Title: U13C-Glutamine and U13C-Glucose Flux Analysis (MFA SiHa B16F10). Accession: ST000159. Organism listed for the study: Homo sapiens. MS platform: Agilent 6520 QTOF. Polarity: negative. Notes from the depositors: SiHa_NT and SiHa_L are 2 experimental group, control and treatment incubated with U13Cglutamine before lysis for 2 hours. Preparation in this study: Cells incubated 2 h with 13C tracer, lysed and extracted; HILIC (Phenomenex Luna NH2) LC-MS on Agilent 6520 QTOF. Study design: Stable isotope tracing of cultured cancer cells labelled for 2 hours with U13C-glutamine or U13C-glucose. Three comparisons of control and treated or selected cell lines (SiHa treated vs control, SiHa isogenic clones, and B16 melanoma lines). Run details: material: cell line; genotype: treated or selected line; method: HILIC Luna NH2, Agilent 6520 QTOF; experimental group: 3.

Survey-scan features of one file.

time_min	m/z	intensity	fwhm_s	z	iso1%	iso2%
28.09	596.798	1.1e3	24	-	-	-
28.10	817.578	2.1e3	45	-	-	-
28.10	432.832	1.5e3	18	-	-	-
28.10	433.289	1.2e3	18	-	-	-
28.10	290.062	1.1e3	46	-	-	-
28.12	413.877	2.6e3	7	-	-	-
28.12	205.160	1.6e3	21	-	-	-
28.12	579.821	1.5e3	14	-	-	-
28.12	539.146	1.3e3	43	-	-	-
28.12	266.152	1.2e3	40	-	-	-
28.12	319.890	1.2e3	115	-	-	-
28.12	404.232	1.1e3	42	-	-	-
28.14	499.845	1.4e3	107	-	-	-
28.14	448.262	1.2e3	55	-	-	-
28.15	399.864	2.3e3	113	-	-	-
28.15	254.906	1.5e3	14	-	-	-
28.15	752.557	1.2e3	16	-	-	-
28.17	295.890	1.2e3	11	-	-	-
28.19	515.152	1.4e3	28	-	-	-
28.19	788.544	1.3e3	54	-	-	-
28.19	357.999	1.1e3	26	-	-	-
28.20	500.840	2.7e3	168	-	-	-
28.20	176.931	1.2e3	7	-	-	-
28.22	461.287	1.4e3	16	-	-	-
28.24	638.784	1.5e3	77	-	-	-
28.24	209.069	1.3e3	16	-	-	-
28.24	818.586	1.2e3	131	-	-	-
28.24	449.283	1.1e3	9	-	-	-
28.25	329.287	2.2e3	14	-	-	-
28.25	843.593	1.2e3	50	-	-	-
28.27	441.873	1.8e3	163	-	-	-
28.27	260.920	1.5e3	37	-	-	-
28.27	249.027	1.4e3	13	-	-	-
28.27	580.816	1.3e3	133	-	-	-
28.27	431.834	1.3e3	48	-	-	-
28.27	293.175	1.2e3	23	-	-	-
28.27	263.099	1.2e3	7	-	-	-
28.29	436.970	3.3e3	194	1	35	-
28.29	519.850	2.0e3	100	-	-	-
28.29	406.161	1.7e3	117	-	-	-
28.30	233.044	1.4e3	8	-	-	-
28.32	413.859	2.8e3	11	-	-	-
28.32	157.123	1.4e3	51	-	-	-
28.34	210.928	3.5e3	11	-	-	-
28.34	295.889	1.2e3	11	-	-	-
28.34	340.895	1.2e3	19	-	-	-
28.34	277.123	1.2e3	33	-	-	-
28.35	361.192	1.3e3	34	-	-	-
28.35	447.270	1.3e3	14	-	-	-
28.35	297.151	1.1e3	18	-	-	-
28.37	196.909	2.1e3	8	-	-	-
28.37	339.897	2.0e3	96	-	-	-
28.37	519.851	1.8e3	51	-	-	-
28.37	260.923	1.6e3	17	-	-	-
28.37	553.199	1.3e3	22	-	-	-
28.37	432.839	1.2e3	7	-	-	-
28.37	583.328	1.1e3	16	-	-	-
28.39	325.032	1.2e3	26	-	-	-
28.40	469.229	2.1e3	6	1	42	-
28.40	842.591	2.1e3	53	-	-	-
28.40	233.049	1.8e3	15	-	-	-
28.42	585.344	2.5e3	21	-	-	-
28.42	577.820	1.6e3	107	-	-	-
28.42	539.143	1.2e3	13	-	-	-
28.42	313.253	1.1e3	37	-	-	-
28.44	494.950	1.6e3	112	-	-	-
28.44	520.848	1.5e3	156	-	-	-
28.44	444.970	1.2e3	35	-	-	-
28.45	413.865	2.7e3	10	-	-	-
28.45	291.100	1.6e3	29	-	-	-
28.47	514.948	1.4e3	108	-	-	-
28.47	656.793	1.4e3	69	-	-	-
28.49	265.004	1.7e3	16	-	-	-
28.49	380.976	1.2e3	17	-	-	-
28.49	596.807	1.1e3	27	-	-	-
28.50	254.909	1.3e3	37	-	-	-
28.50	573.190	1.2e3	12	-	-	-
28.52	983.001	1.4e3	122	-	-	-
28.52	261.127	1.2e3	8	-	-	-
28.52	120.036	1.1e3	7	-	-	-
28.52	489.299	1.1e3	45	-	-	-
28.54	432.833	1.1e3	16	-	-	-
28.55	194.937	3.3e3	26	-	-	-
28.55	333.269	2.3e3	53	-	-	-
28.55	353.861	1.9e3	7	-	-	-
28.55	447.264	1.1e3	11	-	-	-
28.59	553.193	1.7e3	34	-	-	-
28.59	272.885	1.1e3	12	-	-	-
28.62	369.243	1.3e3	33	-	-	-
28.62	275.881	1.3e3	43	-	-	-
28.62	475.299	1.2e3	14	-	-	-
28.64	249.026	1.4e3	15	-	-	-
28.65	769.557	2.3e3	86	-	-	-
28.65	573.185	1.3e3	31	-	-	-
28.65	196.996	1.2e3	23	-	-	-
28.65	763.173	1.2e3	21	1	60	-
28.67	434.972	3.0e3	243	-	-	-
28.67	407.263	1.5e3	65	-	-	-
28.69	356.000	1.2e3	63	-	-	-
28.69	411.243	1.1e3	27	-	-	-
28.70	637.208	2.7e3	33	1	54	23
28.70	413.858	2.2e3	16	-	-	-
28.70	353.859	1.8e3	38	-	-	-
28.70	788.542	1.2e3	126	-	-	-
28.70	272.886	1.2e3	7	-	-	-
28.72	416.875	2.3e3	13	-	-	-
28.72	247.044	2.1e3	13	-	-	-
28.72	293.178	1.2e3	27	-	-	-
28.74	249.028	1.3e3	12	-	-	-
28.74	367.360	1.2e3	28	-	-	-
28.74	325.028	1.2e3	20	-	-	-
28.75	367.244	3.1e3	47	-	-	-
28.75	469.231	1.6e3	7	-	-	-
28.75	233.047	1.4e3	10	-	-	-
28.75	330.292	1.2e3	16	-	-	-
28.77	416.264	1.4e3	10	-	-	-
28.79	636.211	2.7e3	33	-	-	-
28.79	714.542	1.7e3	93	-	-	-
28.79	176.928	1.4e3	18	-	-	-
28.80	659.200	2.9e3	75	1	55	39
28.80	726.540	1.2e3	49	1	64	-
28.85	517.853	2.6e3	136	-	-	-
28.85	261.128	1.2e3	43	-	-	-
28.92	439.878	2.5e3	173	-	-	-
28.92	345.010	1.3e3	8	-	-	-
28.92	355.996	1.3e3	8	-	-	-
28.94	270.937	1.2e3	19	-	-	-
28.95	465.144	1.5e3	11	-	-	-
28.97	210.926	3.6e3	36	-	-	-
28.97	413.827	1.7e3	7	-	-	-
29.02	465.150	1.4e3	26	-	-	-
29.02	266.152	1.3e3	32	-	-	-
29.02	880.022	1.1e3	9	-	-	-
29.04	413.862	2.4e3	16	-	-	-
29.04	416.874	2.1e3	86	-	-	-
29.05	195.032	2.4e3	11	-	-	-
29.05	357.997	1.5e3	58	-	-	-
29.05	150.937	1.2e3	22	-	-	-
29.07	306.077	2.2e3	73	-	-	-
29.07	196.908	1.6e3	8	-	-	-
29.09	270.940	1.5e3	7	-	-	-
29.09	263.106	1.2e3	10	-	-	-
29.12	345.014	1.4e3	10	-	-	-
29.12	260.921	1.3e3	23	-	-	-
29.14	864.559	1.4e3	28	1	55	-
29.15	885.549	2.1e3	29	-	-	-
29.15	291.100	1.3e3	19	-	-	-
29.17	861.553	1.9e3	28	1	53	-
29.17	514.949	1.1e3	56	-	-	-
29.22	270.937	1.2e3	16	-	-	-
29.24	194.936	3.4e3	57	-	-	-
29.24	264.008	2.1e3	34	-	-	-
29.25	192.070	1.6e3	263	-	-	-
29.25	196.997	1.3e3	24	-	-	-
29.27	192.905	1.8e3	140	-	-	-
29.27	413.872	1.7e3	4	-	-	-
29.27	209.069	1.5e3	78	-	-	-
29.27	254.906	1.3e3	52	-	-	-
29.27	886.551	1.2e3	27	-	-	-
29.29	233.046	1.8e3	43	-	-	-
29.29	325.031	1.5e3	35	-	-	-
29.30	196.906	1.7e3	9	-	-	-
29.30	272.883	1.5e3	82	-	-	-
29.32	265.005	1.7e3	101	-	-	-
29.34	312.904	2.1e3	251	-	-	-
29.34	168.966	1.3e3	21	-	-	-
29.34	674.476	1.1e3	56	-	-	-
29.35	345.016	1.3e3	6	-	-	-
29.39	266.154	1.1e3	11	-	-	-
29.42	318.889	3.0e3	112	-	-	-
29.42	353.857	1.4e3	44	-	-	-
29.42	399.864	1.3e3	68	-	-	-
29.44	146.029	2.2e3	203	-	-	-
29.44	413.873	1.8e3	25	-	-	-
29.44	356.000	1.2e3	58	-	-	-
29.45	747.558	2.2e3	78	-	-	-
29.45	249.031	1.8e3	26	-	-	-
29.47	254.908	1.3e3	65	-	-	-
29.49	291.099	1.6e3	8	-	-	-
29.50	448.987	1.4e3	227	-	-	-
29.52	773.537	2.1e3	29	1	49	30
29.54	247.045	2.5e3	31	-	-	-
29.54	195.034	2.3e3	105	-	-	-
29.54	325.028	1.5e3	19	-	-	-
29.59	465.150	1.4e3	15	-	-	-
29.59	266.151	1.3e3	38	-	-	-
29.59	700.522	1.1e3	85	-	-	-
29.60	330.291	1.9e3	57	-	-	-
29.62	997.500	1.8e3	84	-	-	-
29.62	168.965	1.2e3	18	-	-	-
29.64	275.107	2.6e3	301	-	-	-
29.64	177.040	2.5e3	242	-	-	-
29.65	233.047	1.9e3	42	-	-	-
29.65	361.189	1.3e3	51	-	-	-
29.65	263.105	1.2e3	18	-	-	-
29.67	263.100	1.4e3	26	-	-	-
29.67	260.920	1.3e3	78	-	-	-
29.67	820.579	1.1e3	57	1	61	-
29.69	435.973	1.1e3	55	-	-	-
29.70	996.497	2.7e3	92	-	-	-
